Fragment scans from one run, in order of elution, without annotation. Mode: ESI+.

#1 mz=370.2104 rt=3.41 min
>50%: 178.0599,229.1541,273.1352,301.1285 | 10-50%: 183.1497,188.0440,206.0567,211.1432,274.1348,302.1314

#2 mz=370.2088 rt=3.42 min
>50%: 229.1539,273.1334,301.1282 | 10-50%: 86.0965,178.0611,183.1493,206.0553,211.1431,274.1380,302.1303

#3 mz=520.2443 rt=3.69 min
>50%: 463.7011,520.2441 | 10-50%: 86.0984,136.0772,464.2054 | <10%: 249.1580,415.1704,463.6510,464.7040,498.4910

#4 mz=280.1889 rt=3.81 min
>50%: 98.0606,149.0191,162.1168,169.8629,178.1353,183.1825,223.1115,231.0660,256.0300,269.1533

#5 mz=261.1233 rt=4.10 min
>50%: 261.1271 | 10-50%: 116.0683,123.1004,136.0738,152.9526,155.0746,192.0154,205.0975,255.8854,258.1423

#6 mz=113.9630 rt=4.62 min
>50%: 90.9465 | 10-50%: 100.9401,107.9674,113.9605

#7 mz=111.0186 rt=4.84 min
>50%: 96.0079,97.0094,106.0156,107.0108 | 10-50%: 79.0009,87.0024,88.0043,88.0234,98.0065,105.0124

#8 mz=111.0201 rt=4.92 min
>50%: 87.0034,97.0109 | 10-50%: 88.0028,96.0101,98.0085,99.0098,100.0121,106.0151,107.0142 | <10%: 88.0465

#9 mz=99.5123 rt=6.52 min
>50%: 97.0098 | 10-50%: 74.9245,88.0045 | <10%: 89.0010

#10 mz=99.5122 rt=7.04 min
>50%: 97.0085 | 10-50%: 86.9982,88.0057,98.0001 | <10%: 76.9323,92.9454

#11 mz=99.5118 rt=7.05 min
>50%: 88.0042,97.0089 | 10-50%: 87.0206,89.0015 | <10%: 74.9364

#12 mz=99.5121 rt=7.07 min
>50%: 97.0075 | 10-50%: 88.0034,98.0079 | <10%: 74.9339,75.9968,92.9463,94.9413

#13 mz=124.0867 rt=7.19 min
>50%: 124.0861 | 10-50%: 106.0762

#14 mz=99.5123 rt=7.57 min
>50%: 97.0103 | 10-50%: 76.9320,88.0044,89.0022,98.0083 | <10%: 74.9347

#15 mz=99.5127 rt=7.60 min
>50%: 88.0050,97.0111

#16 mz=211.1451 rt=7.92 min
>50%: 211.1478 | 10-50%: 86.0969 | <10%: 85.0810,86.0822,98.0594,114.0921,138.1133,150.0647,167.1644,183.1428

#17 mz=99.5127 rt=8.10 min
>50%: 97.0105 | 10-50%: 88.0034 | <10%: 98.0054

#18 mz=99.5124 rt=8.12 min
>50%: 97.0075 | 10-50%: 88.0060,89.0072,97.0518,98.0044

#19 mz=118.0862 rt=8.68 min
>50%: 118.0844 | <10%: 94.9446,112.9571

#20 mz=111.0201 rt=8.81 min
>50%: 97.0091,106.0142 | 10-50%: 88.0036,107.0129 | <10%: 89.0020,91.0066,98.0069,99.0896,108.0085

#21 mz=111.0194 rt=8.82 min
>50%: 97.0088,106.0137 | 10-50%: 88.0043,89.0023,107.0115 | <10%: 93.0464,105.9913,109.0136,111.0213

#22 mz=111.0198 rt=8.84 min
>50%: 97.0085,106.0145 | 10-50%: 88.0047,98.0077,107.0092 | <10%: 108.0123

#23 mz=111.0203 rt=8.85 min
>50%: 97.0095,106.0140 | 10-50%: 88.0040,89.0030,109.0223 | <10%: 78.9993,97.1294,98.0067

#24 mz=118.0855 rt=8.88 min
>50%: 118.0832 | <10%: 93.9576,94.9409,95.9385,96.9459

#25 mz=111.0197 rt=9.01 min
>50%: 97.0097,106.0136 | 10-50%: 88.0035,98.0087 | <10%: 87.8863

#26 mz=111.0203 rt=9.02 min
>50%: 97.0086,106.0145 | 10-50%: 88.0040,89.0018,98.0077 | <10%: 88.0712,107.0135,109.0160,111.0169

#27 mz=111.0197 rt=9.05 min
>50%: 97.0081 | 10-50%: 88.0069,98.0070,106.0146,107.0116 | <10%: 88.0287,108.0165,109.0208

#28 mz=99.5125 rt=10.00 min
>50%: 97.0095 | 10-50%: 88.0037,98.0082 | <10%: 97.0959

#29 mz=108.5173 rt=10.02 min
>50%: 87.0042,96.0094 | 10-50%: 97.0075,106.0139 | <10%: 88.0031,95.0106,98.0119,99.9485,105.0094

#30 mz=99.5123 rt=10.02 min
>50%: 97.0095 | 10-50%: 87.0029,88.0034,98.0070 | <10%: 74.9362,78.9984,96.0098

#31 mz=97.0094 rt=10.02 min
>50%: 87.0036 | 10-50%: 77.9989,86.0059,87.9118,88.0051,89.0015,89.9496,97.0087

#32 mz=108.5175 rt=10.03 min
>50%: 87.0042,96.0089 | 10-50%: 86.0061,95.0084,97.0098 | <10%: 77.9995,98.0068,104.0180,105.0141,106.0129

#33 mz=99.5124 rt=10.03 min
>50%: 97.0097 | 10-50%: 87.0052,88.0029,96.0085,98.0080 | <10%: 78.9997,88.0236,89.0012,90.9492

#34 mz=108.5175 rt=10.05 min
>50%: 87.0042,96.0091 | 10-50%: 77.9985,86.0065,95.0118,105.0143 | <10%: 97.0109,99.0151,106.0178

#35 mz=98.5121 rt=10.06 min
>50%: 87.0039,96.0094 | <10%: 76.9999,77.9984,86.0069,90.9468,95.0119,97.0091

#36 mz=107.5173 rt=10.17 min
>50%: 86.0065,87.0047,95.0126,96.0093 | 10-50%: 86.9875,88.9309,104.0164,105.0157 | <10%: 87.9492,89.9390

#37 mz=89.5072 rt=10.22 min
>50%: 87.0040 | <10%: 77.9993,86.0071

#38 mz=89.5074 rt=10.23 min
>50%: 87.0042 | <10%: 77.9990,86.0067

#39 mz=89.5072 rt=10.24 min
>50%: 87.0040 | <10%: 77.9983,86.0075

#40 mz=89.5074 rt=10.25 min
>50%: 87.0040 | <10%: 77.9979,86.0056

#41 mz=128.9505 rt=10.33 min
>50%: 88.9658,113.9626,118.9212,119.9572 | 10-50%: 84.0791,90.9361,95.9495,100.0760,117.9588,128.9523

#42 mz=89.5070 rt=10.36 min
>50%: 87.0042 | <10%: 78.0000,82.9965,86.0067

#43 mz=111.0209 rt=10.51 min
>50%: 87.0043,96.0091 | 10-50%: 88.0044,97.0116,105.0154 | <10%: 77.9999,90.9481,99.0155,99.9475,106.0150

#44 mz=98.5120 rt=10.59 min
>50%: 87.0046,96.0094 | <10%: 76.9998,77.9986,86.0066,86.8828,90.9481,95.0144,97.0077

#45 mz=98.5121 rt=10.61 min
>50%: 87.0050,96.0096 | <10%: 80.9249,86.0068,90.9484,95.0114,97.0117

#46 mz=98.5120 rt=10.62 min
>50%: 87.0034,96.0087 | <10%: 77.9966,86.0076,88.0042,90.9481,94.9998,96.0663

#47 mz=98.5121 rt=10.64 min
>50%: 96.0097 | 10-50%: 87.0034 | <10%: 77.0004,77.9994,87.9997,88.9502,95.0133,97.0058

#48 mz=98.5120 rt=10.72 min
>50%: 87.0050,96.0086 | 10-50%: 96.4819,98.5121 | <10%: 87.5011

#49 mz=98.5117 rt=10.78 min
>50%: 87.0029,96.0091 | <10%: 86.0278,86.8751,95.9886

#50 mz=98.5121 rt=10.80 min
>50%: 96.0098 | 10-50%: 87.0046

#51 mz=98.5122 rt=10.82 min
>50%: 87.0059,96.0088 | 10-50%: 78.0001,90.9483

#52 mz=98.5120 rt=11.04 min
>50%: 87.0049,96.0095 | <10%: 87.5153,98.5097

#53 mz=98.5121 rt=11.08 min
>50%: 87.0044,96.0091 | <10%: 90.9468,92.9609,96.0676

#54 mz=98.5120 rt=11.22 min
>50%: 87.0051,96.0102 | 10-50%: 86.0682 | <10%: 95.0140,95.9843,96.1277

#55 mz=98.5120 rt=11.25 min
>50%: 87.0045,96.0092 | 10-50%: 98.5124 | <10%: 95.5104

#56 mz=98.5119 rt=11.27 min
>50%: 87.0044,96.0103 | <10%: 88.9533

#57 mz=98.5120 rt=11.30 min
>50%: 87.0042,96.0090 | <10%: 77.9983

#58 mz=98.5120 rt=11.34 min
>50%: 87.0047,96.0102 | <10%: 90.9468,95.0073,97.0079

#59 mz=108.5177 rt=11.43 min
>50%: 87.0037,96.0088 | 10-50%: 77.9966,97.0112,103.9272,105.0158,107.0058 | <10%: 89.9417

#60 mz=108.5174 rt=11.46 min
>50%: 87.0046,96.0089 | 10-50%: 86.0062,97.0097,105.0131 | <10%: 95.0102,96.0639,98.0155,99.9445,106.0142

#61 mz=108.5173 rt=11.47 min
>50%: 87.0043,96.0092 | 10-50%: 97.0094,98.0134,105.0145 | <10%: 77.0015,77.9987,85.0065,86.0008,87.0779

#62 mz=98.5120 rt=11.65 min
>50%: 87.0038,96.0094 | 10-50%: 88.0059,97.0105 | <10%: 79.0006,94.9421

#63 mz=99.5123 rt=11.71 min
>50%: 97.0109 | 10-50%: 87.0046,88.0032,98.0058 | <10%: 97.9905

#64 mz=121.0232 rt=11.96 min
>50%: 105.0718 | 10-50%: 97.0140,114.9820 | <10%: 96.9377,103.0557,105.0484,106.0700,115.9666

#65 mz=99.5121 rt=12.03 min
>50%: 97.0098 | 10-50%: 88.0035 | <10%: 74.9365,79.0022,89.0017,91.0046,97.0474,98.0051

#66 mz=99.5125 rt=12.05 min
>50%: 97.0091 | 10-50%: 88.0038 | <10%: 78.9990,87.0042,88.1126,89.0015,93.0000,96.0092

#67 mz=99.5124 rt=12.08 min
>50%: 97.0096 | 10-50%: 88.0039 | <10%: 74.9354,78.9971,87.0050,89.0025,92.9458,96.0082,97.1297,98.0069

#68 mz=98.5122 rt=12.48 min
>50%: 87.0042,96.0090 | 10-50%: 86.0071 | <10%: 77.9979,87.0635,88.0236,89.9826,90.9494

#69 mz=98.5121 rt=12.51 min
>50%: 87.0047,96.0097 | <10%: 86.9166,90.9500,95.0120,97.0112

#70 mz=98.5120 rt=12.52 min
>50%: 87.0051,96.0085 | <10%: 78.0008,86.0074,88.0226,90.9481,95.0139

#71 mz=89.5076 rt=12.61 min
>50%: 87.0042 | <10%: 77.9998,86.0041

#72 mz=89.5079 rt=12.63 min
>50%: 87.0039 | <10%: 77.9987

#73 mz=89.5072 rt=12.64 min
>50%: 87.0041 | <10%: 77.9988,86.0081

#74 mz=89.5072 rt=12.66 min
>50%: 87.0042 | <10%: 77.9981,86.0086

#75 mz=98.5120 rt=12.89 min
>50%: 87.0040,96.0091 | <10%: 77.9989,87.1097,95.0152,97.0062

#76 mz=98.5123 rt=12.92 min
>50%: 87.0034,96.0093 | 10-50%: 77.9987,86.0059 | <10%: 81.9615,86.9821,96.1255

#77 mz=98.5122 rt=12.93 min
>50%: 87.0052,96.0095 | <10%: 77.9921,90.9475,95.0146

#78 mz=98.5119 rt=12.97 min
>50%: 87.0049 | 10-50%: 82.0654,96.0088 | <10%: 96.0490

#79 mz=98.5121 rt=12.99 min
>50%: 96.0100 | 10-50%: 86.0083,87.0048

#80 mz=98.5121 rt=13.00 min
>50%: 87.0040,96.0097 | 10-50%: 77.9972,86.0048 | <10%: 87.0363

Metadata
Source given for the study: Escherichia coli
MS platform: maXis 4G
Medium: tryptic soy broth
Material: culture supernatant
Extract: solid-phase extraction, methanol eluate
Study: AMG Bloom Attack
Tags: bacteria, cultures, bloom
MassIVE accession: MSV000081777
